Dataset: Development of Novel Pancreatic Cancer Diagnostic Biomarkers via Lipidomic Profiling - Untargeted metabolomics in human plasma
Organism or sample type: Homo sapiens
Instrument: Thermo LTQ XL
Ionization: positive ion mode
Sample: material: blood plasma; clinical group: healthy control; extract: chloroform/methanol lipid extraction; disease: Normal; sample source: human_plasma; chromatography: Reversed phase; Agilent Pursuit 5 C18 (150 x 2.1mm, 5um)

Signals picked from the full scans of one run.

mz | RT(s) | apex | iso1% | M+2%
258.278 | 533 | 2.6e6 | - | -
301.139 | 533 | 2.3e6 | 17 | -
259.281 | 535 | 4.5e5 | - | -
463.445 | 540 | 7.7e6 | 27 | -
122.125 | 540 | 3.8e5 | - | -
813.682 | 546 | 6.1e5 | 48 | -
787.664 | 546 | 4.5e5 | - | -
135.101 | 554 | 2.7e5 | - | -
115.014 | 565 | 3.6e5 | - | -
369.350 | 568 | 6.6e5 | - | -
258.278 | 574 | 2.8e6 | - | -
259.281 | 578 | 5.1e5 | - | -
286.309 | 596 | 6.7e6 | - | -
309.202 | 596 | 3.2e5 | - | -
287.312 | 600 | 1.3e6 | - | -
536.574 | 606 | 1.5e6 | 37 | -
157.083 | 610 | 6.2e5 | - | -
391.282 | 610 | 3.6e5 | - | -
279.158 | 614 | 1.9e6 | - | -
122.125 | 614 | 3.7e5 | - | -
205.085 | 614 | 3.6e5 | - | -
494.527 | 618 | 3.7e5 | - | -
259.281 | 620 | 4.6e5 | - | -
815.698 | 631 | 3.3e5 | - | -
157.080 | 638 | 5.8e5 | - | -
413.264 | 642 | 2.8e5 | - | -
391.282 | 654 | 3.8e5 | - | -
205.085 | 658 | 3.6e5 | - | -
413.264 | 668 | 3.2e5 | - | -
413.265 | 682 | 3.3e5 | - | -
135.101 | 687 | 3.2e5 | - | -
286.309 | 693 | 5.8e6 | - | -
122.125 | 693 | 4.0e5 | - | -
369.350 | 695 | 4.2e5 | - | -
287.312 | 695 | 1.1e6 | - | -
158.963 | 707 | 3.0e5 | - | -
135.101 | 713 | 2.9e5 | - | -
413.264 | 724 | 3.5e5 | - | -
522.558 | 726 | 4.3e5 | - | -
158.963 | 726 | 3.8e5 | - | -
205.085 | 733 | 3.3e5 | - | -
157.061 | 743 | 3.4e5 | - | -
367.334 | 764 | 8.8e5 | - | -
369.350 | 764 | 5.6e5 | - | -
122.125 | 767 | 3.7e5 | - | -
209.051 | 782 | 7.5e5 | - | -
205.085 | 782 | 3.5e5 | - | -
391.282 | 786 | 3.6e5 | - | -
100.998 | 786 | 3.3e5 | - | -
301.140 | 791 | 3.7e6 | - | -
115.014 | 791 | 4.7e5 | - | -
309.202 | 791 | 4.4e5 | - | -
534.527 | 799 | 6.4e5 | - | -
185.092 | 800 | 1.2e6 | - | -
533.524 | 801 | 1.9e6 | - | -
157.061 | 801 | 3.8e5 | - | -
391.282 | 802 | 3.3e5 | - | -
143.045 | 803 | 8.4e5 | - | -
205.085 | 803 | 3.5e5 | - | -
157.061 | 807 | 3.4e5 | - | -
100.998 | 808 | 3.3e5 | - | -
369.350 | 810 | 4.2e5 | - | -
122.125 | 812 | 3.1e5 | - | -
100.998 | 814 | 3.4e5 | - | -
157.061 | 823 | 3.2e5 | - | -
438.501 | 842 | 7.1e5 | - | -
157.061 | 844 | 3.4e5 | - | -
205.085 | 845 | 3.9e5 | - | -
122.125 | 858 | 3.8e5 | - | -
100.998 | 862 | 2.6e5 | - | -
157.061 | 865 | 3.1e5 | - | -
302.143 | 871 | 6.1e5 | - | -
157.081 | 880 | 7.4e5 | - | -
157.061 | 883 | 3.2e5 | - | -
413.264 | 887 | 4.3e5 | - | -
149.022 | 896 | 5.2e5 | - | -
100.998 | 901 | 3.1e5 | - | -
226.950 | 903 | 5.7e5 | - | -
158.963 | 903 | 4.1e5 | - | -
157.080 | 904 | 7.7e5 | - | -
100.998 | 906 | 3.0e5 | - | -
135.101 | 908 | 3.1e5 | - | -
122.125 | 914 | 3.2e5 | - | -
157.061 | 915 | 3.3e5 | - | -
100.998 | 920 | 3.3e5 | - | -
135.101 | 921 | 2.9e5 | - | -
157.067 | 933 | 3.3e5 | - | -
671.571 | 936 | 3.8e5 | - | -
369.350 | 941 | 1.1e6 | - | -
157.061 | 942 | 3.1e5 | - | -
135.101 | 942 | 2.8e5 | - | -
122.125 | 942 | 3.2e5 | - | -
157.067 | 952 | 3.3e5 | - | -
561.555 | 953 | 3.5e5 | - | -
157.061 | 955 | 3.0e5 | - | -
122.125 | 965 | 3.3e5 | - | -
122.125 | 978 | 3.4e5 | - | -
309.202 | 980 | 4.2e5 | - | -
157.061 | 981 | 3.5e5 | - | -
100.998 | 981 | 3.2e5 | - | -
413.264 | 982 | 4.0e5 | - | -
122.125 | 988 | 4.3e5 | - | -
157.061 | 992 | 3.2e5 | - | -
135.101 | 992 | 3.2e5 | - | -
391.282 | 992 | 3.9e5 | - | -
466.532 | 1019 | 1.7e6 | - | -
467.536 | 1023 | 5.3e5 | - | -
157.061 | 1023 | 3.4e5 | - | -
135.101 | 1026 | 3.1e5 | - | -
100.998 | 1026 | 2.9e5 | - | -
195.035 | 1039 | 4.7e5 | - | -
316.308 | 1041 | 5.1e5 | - | -
135.101 | 1048 | 3.9e5 | - | -
362.925 | 1051 | 5.6e5 | - | -
226.950 | 1052 | 4.0e6 | - | -
158.963 | 1052 | 3.2e6 | - | -
90.976 | 1052 | 2.7e6 | - | -
294.937 | 1052 | 7.7e5 | - | -
157.081 | 1053 | 1.1e6 | - | -
83.046 | 1055 | 3.2e6 | - | -
220.933 | 1057 | 7.2e5 | - | -
152.946 | 1059 | 9.8e5 | - | -
104.114 | 1059 | 6.7e5 | - | -
189.096 | 1064 | 1.6e7 | 11 | 14
205.074 | 1064 | 1.4e7 | 8 | -
145.016 | 1064 | 1.3e7 | - | -
129.039 | 1064 | 3.8e6 | - | -
161.065 | 1064 | 3.7e6 | - | -
191.022 | 1064 | 2.8e6 | - | -
177.042 | 1064 | 1.5e6 | - | -
258.996 | 1064 | 1.3e6 | - | -
274.974 | 1064 | 1.2e6 | - | -
147.049 | 1064 | 7.7e5 | - | -
185.116 | 1077 | 2.7e5 | - | -
62.067 | 1080 | 3.1e5 | - | -
195.035 | 1089 | 3.6e5 | - | -
195.035 | 1093 | 3.2e5 | - | -
185.116 | 1097 | 2.8e5 | - | -
121.121 | 1102 | 2.8e7 | - | -
195.035 | 1103 | 3.6e5 | - | -
316.308 | 1105 | 8.9e5 | - | -
185.116 | 1110 | 3.2e5 | - | -
195.035 | 1118 | 3.1e5 | - | -
121.121 | 1123 | 3.1e7 | - | -
185.116 | 1123 | 3.8e5 | - | -
185.116 | 1138 | 3.2e5 | - | -
62.068 | 1141 | 4.0e5 | - | -
185.116 | 1151 | 3.0e5 | - | -
185.116 | 1164 | 3.2e5 | - | -
62.067 | 1191 | 3.5e5 | - | -
